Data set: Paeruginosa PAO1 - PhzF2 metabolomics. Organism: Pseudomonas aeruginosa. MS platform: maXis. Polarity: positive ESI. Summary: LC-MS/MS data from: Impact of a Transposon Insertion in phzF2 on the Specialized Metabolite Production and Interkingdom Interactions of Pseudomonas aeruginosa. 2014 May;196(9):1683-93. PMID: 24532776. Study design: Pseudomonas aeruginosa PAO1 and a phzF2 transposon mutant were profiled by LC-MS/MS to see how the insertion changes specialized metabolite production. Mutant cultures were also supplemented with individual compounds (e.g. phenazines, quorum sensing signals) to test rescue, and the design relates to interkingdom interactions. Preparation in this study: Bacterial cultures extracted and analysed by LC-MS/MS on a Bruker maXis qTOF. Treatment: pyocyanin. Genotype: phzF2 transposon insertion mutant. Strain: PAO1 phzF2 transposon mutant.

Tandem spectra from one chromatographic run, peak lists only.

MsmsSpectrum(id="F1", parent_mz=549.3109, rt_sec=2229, ions={104.9910: 5, 149.0171: 4, 215.1032: 3, 233.1109: 6, 379.1694: 100, 380.1736: 24, 381.1790: 4, 481.2497: 4})

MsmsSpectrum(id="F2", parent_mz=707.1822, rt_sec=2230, ions={223.0630: 37, 281.0491: 17, 283.0503: 16, 297.0816: 14, 299.0622: 15, 300.0604: 17, 341.0176: 15, 355.0694: 74, 356.0705: 55, 357.0671: 100, 358.0671: 25, 359.0287: 19, 359.0612: 16, 360.0288: 14, 361.0268: 17, 371.1001: 24, 372.1003: 20, 373.0992: 46, 429.0891: 24, 430.0870: 19, 431.0891: 26, 432.0874: 20})

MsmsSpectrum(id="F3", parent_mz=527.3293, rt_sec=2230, ions={169.0482: 16, 187.0589: 16, 188.0766: 2, 211.1293: 96, 212.1342: 15, 213.1389: 4, 229.1421: 2, 357.1877: 100, 358.1911: 18, 359.1898: 4, 381.2604: 96, 382.2650: 25, 424.2652: 2, 525.2852: 2})

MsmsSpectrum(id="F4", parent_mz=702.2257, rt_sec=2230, ions={149.0459: 7, 223.0634: 43, 224.0643: 7, 225.0478: 6, 226.9515: 12, 281.0510: 12, 285.0113: 10, 297.0812: 17, 299.0622: 25, 300.0642: 6, 341.0206: 7, 355.0695: 100, 356.0692: 29, 357.0674: 15, 359.0270: 24, 371.1002: 31, 372.1005: 9, 373.0970: 8, 429.0882: 32, 430.0910: 11, 431.0864: 6, 445.1186: 8})

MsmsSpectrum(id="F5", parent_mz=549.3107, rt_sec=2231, ions={104.9934: 4, 123.0885: 2, 210.1247: 2, 215.1031: 3, 233.1136: 5, 379.1696: 100, 380.1739: 19, 381.1764: 3, 547.3537: 2})

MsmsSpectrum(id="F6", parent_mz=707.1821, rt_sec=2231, ions={223.0637: 52, 224.0637: 19, 225.0579: 17, 281.0513: 27, 283.0482: 19, 299.0677: 26, 300.0649: 18, 301.0630: 19, 343.0192: 23, 355.0710: 100, 356.0711: 66, 357.0684: 81, 358.0699: 44, 359.0289: 32, 359.0652: 25, 360.0305: 23, 361.0281: 35, 371.1031: 48, 372.1032: 27, 373.1008: 50, 430.0934: 34, 431.0885: 54})

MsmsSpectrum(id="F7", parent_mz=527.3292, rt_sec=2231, ions={127.0356: 5, 169.0487: 15, 171.1358: 3, 187.0600: 7, 189.0617: 3, 195.1270: 3, 211.1308: 63, 212.1339: 12, 213.1384: 4, 239.1682: 3, 253.1389: 2, 330.1546: 3, 339.1862: 3, 357.1881: 99, 358.1913: 13, 359.1978: 6, 381.2618: 100, 382.2629: 29, 383.2647: 3, 424.2807: 4, 509.2910: 3, 525.2856: 4})

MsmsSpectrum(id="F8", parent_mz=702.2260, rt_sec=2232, ions={223.0641: 33, 224.0642: 6, 226.9509: 17, 281.0528: 14, 285.0125: 8, 297.0820: 18, 299.0623: 26, 300.0632: 8, 341.0172: 7, 355.0702: 100, 356.0715: 29, 357.0683: 19, 358.0698: 6, 359.0290: 29, 360.0270: 9, 371.1011: 41, 372.1036: 12, 373.0985: 8, 429.0896: 38, 430.0889: 13, 431.0879: 8, 445.1228: 10})

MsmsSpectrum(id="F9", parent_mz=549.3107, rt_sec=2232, ions={104.9890: 3, 134.9980: 4, 135.1136: 3, 149.0182: 3, 197.0454: 4, 215.1021: 3, 227.0250: 3, 233.1140: 5, 242.9267: 3, 247.2097: 8, 248.2111: 4, 291.2364: 3, 345.2389: 10, 351.1378: 6, 379.1700: 100, 379.4463: 4, 380.1729: 16, 381.1733: 7, 382.1786: 3, 397.1853: 3, 425.2047: 3, 481.2665: 4})

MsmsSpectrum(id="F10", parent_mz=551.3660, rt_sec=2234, ions={104.9918: 13, 149.0181: 11, 215.1026: 9, 226.9440: 9, 230.9212: 14, 233.1145: 10, 264.9360: 10, 345.2356: 35, 346.2365: 11, 351.1061: 13, 351.1319: 12, 352.1501: 11, 379.1726: 100, 380.1751: 25, 381.1771: 11, 481.2649: 9, 515.7549: 11, 548.3558: 7, 549.3027: 10})

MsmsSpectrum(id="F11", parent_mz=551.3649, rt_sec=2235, ions={131.0151: 32, 142.0533: 33, 247.2005: 30, 271.1466: 24, 345.2430: 51, 346.2426: 30, 351.1376: 29, 352.1446: 45, 355.1679: 29, 379.1727: 100, 380.1797: 44, 381.1778: 21, 481.2395: 27, 548.3826: 21, 549.3088: 29, 549.3948: 33})

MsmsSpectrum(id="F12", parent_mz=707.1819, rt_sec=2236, ions={223.0644: 41, 224.0664: 13, 225.0600: 19, 226.9531: 15, 281.0518: 16, 283.0451: 12, 297.0856: 14, 300.0634: 11, 355.0695: 73, 356.0717: 27, 357.0663: 100, 358.0728: 16, 359.0259: 11, 359.0638: 10, 361.0266: 14, 371.0981: 22, 372.1056: 10, 373.1004: 24, 429.0882: 14, 430.0923: 19, 431.0870: 17, 447.1216: 12})

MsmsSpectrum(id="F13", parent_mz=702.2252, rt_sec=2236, ions={149.0455: 7, 223.0643: 42, 224.0670: 8, 225.0480: 10, 226.9526: 24, 281.0516: 12, 285.0100: 8, 297.0838: 16, 299.0619: 29, 300.0605: 9, 355.0712: 100, 356.0723: 31, 357.0678: 20, 359.0302: 33, 360.0317: 8, 371.1024: 32, 372.1026: 11, 373.0977: 8, 429.0910: 27, 430.0921: 19, 431.0870: 7, 445.1187: 9})

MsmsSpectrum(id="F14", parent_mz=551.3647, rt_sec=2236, ions={158.9614: 6, 199.0911: 6, 226.9530: 6, 345.2417: 5, 351.1422: 21, 362.9292: 7, 379.1722: 23, 425.2172: 8, 481.2485: 8, 482.2701: 5, 506.3207: 7, 551.3567: 100})

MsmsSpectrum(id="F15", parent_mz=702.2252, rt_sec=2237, ions={158.9625: 8, 223.0637: 37, 224.0626: 7, 225.0471: 7, 226.9515: 20, 281.0530: 11, 285.0106: 7, 297.0821: 15, 299.0628: 23, 300.0640: 6, 341.0153: 10, 355.0702: 100, 356.0710: 33, 357.0688: 16, 359.0284: 26, 360.0247: 7, 371.1017: 36, 372.1006: 12, 429.0898: 30, 430.0884: 12, 431.0881: 7, 445.1171: 9})

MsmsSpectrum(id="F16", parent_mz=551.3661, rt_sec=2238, ions={95.0881: 34, 129.9859: 36, 158.9732: 46, 287.1510: 41, 329.1507: 61, 345.1923: 36, 345.2292: 36, 351.1328: 100, 352.1359: 23, 379.1691: 64, 473.3463: 34, 481.2653: 59, 549.2636: 34})

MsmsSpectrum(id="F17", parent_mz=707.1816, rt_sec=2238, ions={223.0641: 44, 224.0648: 21, 225.0586: 27, 226.9525: 26, 281.0542: 18, 297.0833: 19, 299.0655: 37, 342.0187: 20, 343.0165: 23, 355.0715: 70, 356.0707: 89, 357.0687: 100, 358.0669: 43, 359.0275: 41, 360.0290: 23, 361.0255: 31, 371.1014: 26, 372.1028: 36, 373.1007: 46, 430.0904: 20, 431.0864: 45, 432.0888: 17})

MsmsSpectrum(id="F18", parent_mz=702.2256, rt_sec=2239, ions={149.0453: 6, 158.9634: 6, 223.0645: 35, 224.0647: 11, 226.9514: 29, 281.0504: 19, 285.0112: 9, 297.0848: 17, 299.0624: 35, 341.0196: 11, 355.0713: 100, 356.0716: 34, 357.0681: 22, 359.0290: 24, 360.0312: 8, 361.0248: 6, 371.1019: 30, 372.1025: 9, 373.0997: 9, 429.0878: 38, 430.0890: 17, 431.0868: 7})

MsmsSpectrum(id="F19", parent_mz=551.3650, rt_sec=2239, ions={142.0628: 6, 200.9467: 6, 226.9532: 6, 268.9744: 5, 332.9244: 6, 341.3027: 5, 351.1421: 11, 355.2317: 5, 416.0947: 5, 481.2656: 4, 551.3574: 100})

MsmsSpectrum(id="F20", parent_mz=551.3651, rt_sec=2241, ions={127.0827: 6, 226.9493: 5, 251.9403: 5, 261.1406: 6, 288.1427: 5, 336.9234: 6, 351.1378: 4, 379.1792: 4, 481.2647: 4, 549.2409: 5, 551.3589: 100})

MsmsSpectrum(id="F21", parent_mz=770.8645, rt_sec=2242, ions={90.9777: 4, 158.9655: 13, 160.9651: 4, 186.0798: 4, 195.0034: 17, 226.9518: 100, 227.2012: 4, 227.9522: 7, 239.0990: 5, 285.0371: 3, 294.9384: 24, 297.8730: 3, 362.9264: 33, 363.9325: 5, 400.9919: 4, 430.9178: 11, 437.2028: 3, 467.1076: 7, 498.9097: 12, 587.5280: 4, 634.8841: 5, 707.1677: 3})

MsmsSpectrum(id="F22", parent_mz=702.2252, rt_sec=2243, ions={158.9642: 12, 223.0638: 48, 224.0644: 13, 225.0493: 8, 226.9512: 49, 281.0508: 16, 285.0108: 10, 297.0849: 24, 298.0841: 9, 299.0614: 21, 301.0617: 10, 355.0706: 100, 356.0725: 42, 357.0682: 26, 359.0264: 28, 371.1011: 45, 372.1039: 17, 373.0995: 8, 429.0901: 36, 430.0897: 16, 431.0879: 11, 445.1184: 15})

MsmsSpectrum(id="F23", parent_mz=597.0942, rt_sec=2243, ions={133.0987: 48, 203.1882: 34, 226.9516: 100, 330.3387: 43, 362.9401: 22, 576.1132: 31, 577.0939: 28, 577.1263: 22, 595.3868: 64})

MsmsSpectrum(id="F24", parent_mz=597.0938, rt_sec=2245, ions={158.9636: 34, 226.9522: 100, 267.1021: 53, 284.2572: 40, 294.9410: 34, 301.1452: 36, 353.1430: 51, 563.8420: 40, 595.3827: 100})

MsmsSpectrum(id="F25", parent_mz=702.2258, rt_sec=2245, ions={149.0451: 12, 223.0631: 58, 224.0642: 16, 225.0436: 11, 226.9518: 68, 281.0509: 17, 285.0078: 23, 294.9379: 15, 297.0843: 23, 299.0621: 40, 341.0175: 12, 355.0703: 100, 356.0702: 39, 357.0664: 28, 359.0280: 31, 360.0280: 11, 371.1028: 66, 372.1027: 22, 429.0885: 37, 430.0866: 12, 431.0862: 12, 445.1187: 14})

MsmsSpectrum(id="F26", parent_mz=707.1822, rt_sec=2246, ions={223.0648: 49, 224.0677: 29, 225.0603: 39, 226.9538: 29, 281.0509: 23, 297.0808: 24, 300.0629: 21, 301.0576: 22, 355.0721: 100, 356.0708: 91, 357.0699: 92, 358.0692: 41, 360.0385: 18, 361.0285: 35, 371.1024: 24, 372.1002: 28, 373.1013: 26, 374.1074: 17, 375.0998: 22, 429.0902: 24, 430.0883: 38, 431.0873: 29})

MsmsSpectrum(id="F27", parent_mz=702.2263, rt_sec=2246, ions={158.9639: 18, 223.0646: 43, 224.0647: 15, 226.9528: 50, 281.0527: 21, 285.0116: 10, 294.9399: 13, 297.0826: 18, 299.0626: 34, 341.0208: 11, 355.0715: 100, 356.0728: 42, 357.0687: 21, 359.0287: 32, 360.0287: 15, 362.9274: 15, 371.1009: 40, 372.1027: 22, 429.0888: 34, 430.0886: 14, 431.0875: 11, 445.1243: 14})

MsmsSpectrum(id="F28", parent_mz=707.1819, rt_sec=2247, ions={149.0444: 29, 223.0651: 61, 224.0688: 31, 225.0625: 21, 226.9509: 55, 299.0650: 32, 300.0667: 27, 301.0609: 22, 341.0200: 28, 343.0186: 21, 355.0713: 67, 356.0728: 73, 357.0700: 100, 358.0681: 37, 359.0318: 22, 361.0291: 25, 371.1037: 56, 372.1025: 47, 373.1008: 34, 429.0984: 37, 430.0952: 27, 431.0881: 43})

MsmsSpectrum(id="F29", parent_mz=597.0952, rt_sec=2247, ions={158.9633: 38, 194.9942: 24, 214.1221: 22, 226.9546: 100, 294.9323: 20, 405.1805: 22, 576.0954: 14, 577.1028: 68, 578.1019: 13, 595.3986: 34})

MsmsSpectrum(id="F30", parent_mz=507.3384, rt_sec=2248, ions={155.1760: 100, 158.9662: 83, 186.0911: 79, 221.0761: 96, 241.0436: 100, 365.2707: 79, 437.2249: 67})

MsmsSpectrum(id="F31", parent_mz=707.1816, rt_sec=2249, ions={223.0664: 51, 224.0643: 20, 225.0607: 36, 226.9506: 26, 281.0502: 26, 283.0513: 17, 299.0616: 28, 341.0112: 19, 343.0177: 17, 355.0685: 83, 356.0706: 100, 357.0677: 90, 358.0712: 24, 359.0269: 18, 359.0622: 23, 360.0291: 36, 361.0280: 28, 371.1009: 25, 372.1016: 37, 373.0978: 23, 430.0891: 28, 431.0880: 31})

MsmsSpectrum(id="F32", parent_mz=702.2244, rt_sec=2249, ions={223.0634: 47, 224.0627: 13, 226.9522: 90, 266.9996: 8, 281.0510: 21, 285.0095: 22, 294.9389: 19, 297.0811: 21, 299.0623: 19, 341.0172: 12, 355.0704: 100, 356.0710: 57, 357.0674: 27, 359.0292: 29, 360.0270: 9, 362.9244: 14, 371.1011: 42, 372.1018: 18, 373.0951: 17, 429.0890: 36, 430.0900: 16, 445.1234: 8})

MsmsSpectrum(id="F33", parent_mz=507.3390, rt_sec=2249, ions={155.0624: 38, 171.0663: 48, 183.0974: 48, 199.1441: 50, 219.1757: 50, 226.9559: 52, 248.0731: 45, 361.2072: 52, 373.1537: 45, 381.1926: 45, 437.2343: 100, 438.2259: 45, 438.2800: 50})

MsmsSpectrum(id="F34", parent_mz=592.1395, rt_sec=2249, ions={127.0444: 6, 163.1087: 5, 226.9529: 5, 227.0817: 5, 251.1328: 5, 263.9884: 5, 282.2819: 5, 289.0443: 5, 320.8527: 5, 322.8717: 5, 324.3311: 5, 355.0551: 6, 481.0655: 4, 525.2897: 4, 575.1027: 100, 575.2496: 6, 576.1082: 31, 577.1061: 11, 583.7984: 5, 590.5944: 5})

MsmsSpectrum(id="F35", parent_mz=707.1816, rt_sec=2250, ions={223.0636: 39, 225.0426: 28, 226.9522: 39, 286.0118: 17, 299.0607: 52, 300.0611: 28, 301.0591: 35, 341.0195: 32, 343.0154: 34, 355.0691: 90, 356.0718: 100, 357.0674: 80, 358.0668: 25, 360.0268: 28, 361.0250: 28, 371.1020: 37, 372.1044: 20, 373.0996: 46, 429.0903: 31, 430.0892: 48, 431.0884: 49, 433.0846: 20})

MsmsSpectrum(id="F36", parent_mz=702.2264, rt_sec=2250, ions={149.0441: 12, 158.9638: 18, 223.0640: 51, 225.0447: 12, 226.9520: 97, 281.0518: 12, 297.0832: 21, 299.0621: 42, 300.0627: 14, 355.0698: 100, 356.0697: 40, 357.0677: 23, 359.0275: 36, 360.0295: 17, 362.9274: 15, 371.1001: 47, 372.1007: 19, 373.0981: 13, 429.0878: 41, 430.0911: 23, 431.0871: 12, 445.1183: 14})

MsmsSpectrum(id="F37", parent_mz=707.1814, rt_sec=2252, ions={147.0662: 30, 223.0629: 31, 224.0640: 34, 225.0614: 27, 226.9517: 58, 227.9561: 21, 283.0467: 39, 297.0779: 25, 299.0638: 33, 300.0611: 31, 355.0706: 94, 356.0693: 61, 357.0685: 100, 361.0286: 47, 371.1036: 39, 372.1020: 43, 373.0965: 33, 429.0893: 26, 430.0936: 33, 431.0887: 51, 432.0769: 26, 447.1182: 25})

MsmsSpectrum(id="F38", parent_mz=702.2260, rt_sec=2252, ions={223.0640: 48, 224.0671: 14, 226.9520: 75, 267.0005: 13, 281.0506: 12, 294.9388: 13, 297.0849: 23, 299.0638: 20, 341.0138: 12, 355.0706: 100, 356.0726: 39, 357.0669: 22, 358.0699: 12, 359.0298: 22, 362.9290: 13, 371.1032: 46, 372.1053: 22, 373.0959: 13, 429.0888: 38, 430.0900: 19, 431.0823: 15, 445.1239: 14})

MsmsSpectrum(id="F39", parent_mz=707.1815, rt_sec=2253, ions={223.0682: 23, 224.0701: 18, 225.0611: 30, 226.9522: 32, 298.0788: 19, 299.0634: 26, 300.0666: 27, 301.0626: 21, 343.0215: 35, 355.0732: 70, 356.0703: 51, 357.0696: 100, 358.0683: 29, 359.0250: 23, 359.0693: 22, 361.0288: 20, 371.1009: 89, 372.1000: 37, 373.0987: 28, 430.0916: 23, 431.0938: 46, 432.0833: 30})

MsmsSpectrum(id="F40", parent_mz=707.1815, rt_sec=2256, ions={223.0640: 40, 224.0702: 34, 225.0600: 25, 226.9507: 66, 227.9515: 25, 282.0555: 26, 299.0641: 34, 301.0618: 29, 341.0256: 40, 355.0674: 58, 356.0699: 66, 357.0674: 100, 358.0678: 42, 359.0312: 42, 361.0280: 26, 362.9280: 38, 371.1000: 33, 373.0998: 35, 374.0920: 24, 429.0928: 54, 430.0895: 43, 431.0930: 53})

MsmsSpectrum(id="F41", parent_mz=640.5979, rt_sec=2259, ions={255.2353: 4, 283.2638: 100, 284.2659: 25, 285.2695: 4, 311.2977: 4, 391.3111: 2})

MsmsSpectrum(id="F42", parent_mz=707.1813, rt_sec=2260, ions={223.0655: 65, 225.0565: 21, 226.9512: 33, 281.0556: 24, 282.0442: 21, 285.0075: 21, 299.0651: 24, 342.0230: 21, 355.0685: 32, 356.0704: 38, 357.0695: 100, 358.0648: 20, 359.0411: 20, 360.0240: 20, 361.0214: 25, 362.0273: 22, 371.1029: 49, 372.0960: 28, 373.0965: 37, 429.0902: 37, 430.0883: 21, 431.0842: 45})

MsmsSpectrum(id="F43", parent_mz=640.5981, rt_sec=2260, ions={226.9505: 2, 255.2299: 2, 256.2345: 2, 283.2637: 100, 284.2661: 23, 311.2904: 6, 362.9382: 2, 391.3064: 3, 392.3139: 3})

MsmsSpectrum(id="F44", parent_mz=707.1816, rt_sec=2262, ions={149.0466: 31, 223.0637: 48, 224.0632: 33, 226.9501: 51, 285.0118: 38, 287.0103: 39, 294.9336: 35, 295.9437: 30, 300.0673: 37, 301.0540: 70, 341.0155: 36, 342.0147: 36, 355.0653: 78, 356.0657: 48, 357.0667: 100, 358.0695: 65, 359.0267: 35, 362.9304: 50, 371.1001: 59, 372.1039: 29, 373.0988: 82, 429.0818: 32})

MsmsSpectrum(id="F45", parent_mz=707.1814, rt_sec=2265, ions={177.1812: 16, 223.0650: 17, 224.0585: 22, 225.0583: 25, 226.0585: 14, 226.9508: 100, 283.0451: 17, 288.0142: 22, 298.0814: 14, 300.0779: 18, 343.0237: 16, 355.0739: 23, 356.0683: 31, 357.0685: 51, 358.0706: 24, 362.9346: 35, 372.1042: 45, 373.1041: 19, 374.0902: 17, 430.9077: 16, 431.0909: 22, 500.9298: 16})

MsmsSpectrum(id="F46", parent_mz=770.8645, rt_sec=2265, ions={158.9647: 15, 195.0029: 18, 208.0034: 4, 226.9524: 100, 227.9545: 5, 228.9601: 4, 294.9383: 11, 294.9733: 5, 295.9393: 3, 313.2903: 4, 362.9276: 45, 363.9332: 7, 364.9269: 3, 366.1442: 4, 375.2558: 3, 430.9146: 29, 431.9170: 14, 498.8964: 7, 500.8942: 4})

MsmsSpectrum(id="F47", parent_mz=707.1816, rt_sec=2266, ions={159.9652: 29, 223.0639: 40, 224.0646: 39, 226.9525: 69, 227.9561: 44, 294.9425: 28, 297.0860: 32, 299.0799: 41, 300.0603: 33, 355.0661: 100, 356.0683: 91, 357.0666: 55, 358.0648: 64, 361.0325: 53, 362.0229: 34, 372.1072: 99, 373.1019: 45, 430.0959: 34, 430.9087: 29, 431.0843: 46, 642.9182: 28, 705.4655: 37})

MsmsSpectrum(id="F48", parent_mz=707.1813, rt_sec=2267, ions={150.0446: 33, 158.9621: 45, 159.9677: 29, 207.0412: 27, 225.0720: 48, 226.9500: 58, 270.2409: 32, 296.9404: 36, 299.0779: 36, 355.0692: 100, 356.0681: 94, 357.0725: 51, 359.0627: 42, 360.0310: 38, 361.0285: 29, 362.0293: 29, 362.9238: 33, 365.2851: 31, 371.0996: 32, 372.1073: 89, 373.0992: 36, 431.0831: 30})

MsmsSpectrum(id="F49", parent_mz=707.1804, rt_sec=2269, ions={158.8130: 37, 158.9609: 73, 200.9467: 35, 223.0623: 84, 224.0680: 47, 226.9519: 89, 242.9254: 34, 281.0566: 42, 294.9344: 32, 299.0629: 73, 342.0155: 45, 355.0678: 100, 356.0758: 66, 357.0703: 92, 358.0685: 35, 359.0307: 40, 371.1082: 37, 373.0974: 94, 378.9057: 35, 429.0909: 45, 431.0851: 45, 611.8631: 35})

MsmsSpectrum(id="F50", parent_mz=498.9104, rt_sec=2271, ions={90.9786: 12, 105.0353: 12, 146.0098: 5, 156.9494: 5, 158.9642: 60, 159.9679: 5, 177.0922: 92, 178.0942: 11, 226.9524: 100, 227.9546: 11, 294.9376: 7, 296.9990: 4, 359.2099: 3, 362.9190: 4, 367.2415: 4, 377.1949: 16, 378.2006: 4, 430.9196: 3, 496.3487: 4, 496.5804: 4})

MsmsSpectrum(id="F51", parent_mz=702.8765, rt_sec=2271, ions={158.9651: 19, 223.0646: 17, 226.9517: 100, 227.9551: 6, 239.0963: 5, 281.0492: 10, 294.9387: 21, 297.0854: 11, 298.0855: 6, 341.0214: 8, 355.0695: 22, 356.0669: 13, 357.0728: 6, 359.0299: 11, 362.9254: 31, 371.1033: 19, 372.1047: 10, 375.0943: 8, 429.0917: 9, 430.0934: 7, 430.9141: 14, 498.9083: 6})

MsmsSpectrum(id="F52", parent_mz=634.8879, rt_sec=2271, ions={148.0809: 4, 158.9657: 31, 159.9662: 6, 176.9778: 4, 184.0757: 4, 200.9557: 3, 226.9529: 100, 227.0403: 4, 227.9541: 7, 247.1007: 3, 255.2304: 6, 283.2648: 6, 284.2711: 5, 294.9369: 13, 295.0422: 4, 309.2147: 4, 309.2813: 6, 310.2783: 3, 362.9259: 14, 430.9141: 9, 631.3706: 4, 633.1390: 4})

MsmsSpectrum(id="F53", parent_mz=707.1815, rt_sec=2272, ions={117.0950: 17, 158.9668: 22, 223.0643: 16, 226.9535: 100, 234.1809: 16, 262.1183: 15, 297.0803: 32, 298.0857: 16, 299.0671: 41, 300.0584: 21, 355.0647: 18, 356.0769: 23, 357.0723: 36, 358.0758: 21, 359.0229: 28, 360.0315: 24, 361.0392: 16, 362.9224: 26, 371.1022: 18, 437.3070: 18, 447.9027: 17, 564.5089: 17})

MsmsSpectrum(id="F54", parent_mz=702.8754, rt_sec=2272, ions={158.9637: 11, 223.0613: 14, 226.9522: 100, 227.9528: 5, 294.9397: 12, 297.0835: 4, 298.0894: 6, 299.0675: 7, 301.0663: 3, 337.0986: 5, 355.0675: 14, 356.0677: 6, 359.0298: 6, 361.0331: 4, 362.9273: 16, 371.0990: 12, 373.0939: 4, 429.0877: 7, 430.0916: 6, 430.9163: 5, 431.0845: 5, 445.1117: 4})

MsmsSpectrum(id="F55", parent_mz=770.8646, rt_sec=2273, ions={90.9725: 5, 158.9663: 17, 195.0047: 11, 226.9531: 100, 227.9580: 8, 242.0227: 5, 294.9406: 23, 295.9545: 4, 296.9439: 4, 362.1795: 4, 362.9272: 46, 430.9105: 39, 431.9080: 6, 432.9118: 4, 434.8863: 5, 446.3134: 5, 498.9089: 7, 566.8917: 4, 634.8680: 4, 635.9146: 5, 702.8734: 6, 769.1467: 7})

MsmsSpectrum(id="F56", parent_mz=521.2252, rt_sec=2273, ions={105.0340: 11, 123.0449: 3, 177.0922: 100, 178.0949: 16, 345.1304: 6, 377.1967: 4, 399.1792: 19, 400.1831: 3})

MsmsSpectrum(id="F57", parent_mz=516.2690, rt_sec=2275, ions={105.0340: 17, 123.0444: 5, 177.0918: 100, 178.0946: 13, 179.0997: 4, 377.1973: 7})

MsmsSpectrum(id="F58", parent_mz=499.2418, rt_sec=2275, ions={105.0341: 26, 106.0369: 4, 111.0439: 3, 123.0445: 8, 158.9647: 14, 177.0919: 100, 178.0956: 12, 179.0994: 2, 201.1125: 2, 226.9516: 11, 377.1964: 6})

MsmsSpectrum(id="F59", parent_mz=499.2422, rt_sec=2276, ions={105.0338: 27, 106.0379: 4, 123.0452: 6, 158.9640: 15, 177.0915: 100, 178.0956: 12, 226.9514: 5, 377.1980: 3, 378.2043: 2})

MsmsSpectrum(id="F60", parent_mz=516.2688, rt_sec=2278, ions={105.0329: 13, 123.0445: 5, 177.0911: 100, 178.0948: 20, 377.1942: 7, 378.1991: 4, 399.1770: 2})
